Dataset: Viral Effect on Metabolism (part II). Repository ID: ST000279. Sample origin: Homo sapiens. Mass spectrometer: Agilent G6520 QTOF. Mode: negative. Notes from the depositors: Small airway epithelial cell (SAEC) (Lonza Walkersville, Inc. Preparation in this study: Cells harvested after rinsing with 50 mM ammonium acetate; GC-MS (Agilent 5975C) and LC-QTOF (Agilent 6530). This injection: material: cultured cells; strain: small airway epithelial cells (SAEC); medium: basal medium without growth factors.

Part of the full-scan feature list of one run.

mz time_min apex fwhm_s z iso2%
830.599 2.38 2.0e3 6 1 59
854.558 2.38 1.8e3 6 - -
852.542 2.38 1.6e3 8 - -
770.555 2.38 1.3e3 13 - -
812.547 2.38 1.3e3 3 - -
279.233 2.38 1.2e3 10 - -
685.517 2.38 1.2e3 8 - -
669.452 2.38 1.2e3 7 - -
880.577 2.38 1.1e3 10 1 -
963.000 2.38 1.0e3 13 - -
757.547 2.38 1.0e3 9 - -
267.232 2.38 9.8e2 15 - -
673.487 2.40 2.2e3 4 - -
745.558 2.40 2.0e3 7 - -
614.448 2.40 1.9e3 7 - -
746.521 2.40 1.8e3 8 - -
814.550 2.40 1.7e3 9 - -
642.483 2.40 1.6e3 5 - -
687.534 2.40 1.5e3 5 - -
278.173 2.40 1.2e3 5 - -
720.500 2.40 1.1e3 10 - -
542.347 2.42 1.9e3 4 - -
580.360 2.42 1.9e3 4 - -
540.362 2.42 1.6e3 4 - -
212.075 2.42 1.3e3 8 - -
239.071 2.42 1.1e3 10 - -
638.451 2.42 1.1e3 12 - -
639.402 2.42 9.2e2 7 - -
581.365 2.43 1.7e3 12 - -
151.042 2.43 1.4e3 4 - -
296.081 2.45 2.1e3 8 1 -
768.549 2.45 1.8e3 9 - -
354.850 2.45 1.1e3 8 - -
347.012 2.45 1.1e3 66 - -
207.199 2.45 9.8e2 7 - -
173.959 2.45 9.7e2 6 - -
332.058 2.50 2.2e3 7 - -
670.480 2.50 1.6e3 8 1 -
334.056 2.50 1.1e3 6 - -
660.461 2.52 2.6e3 8 1 26
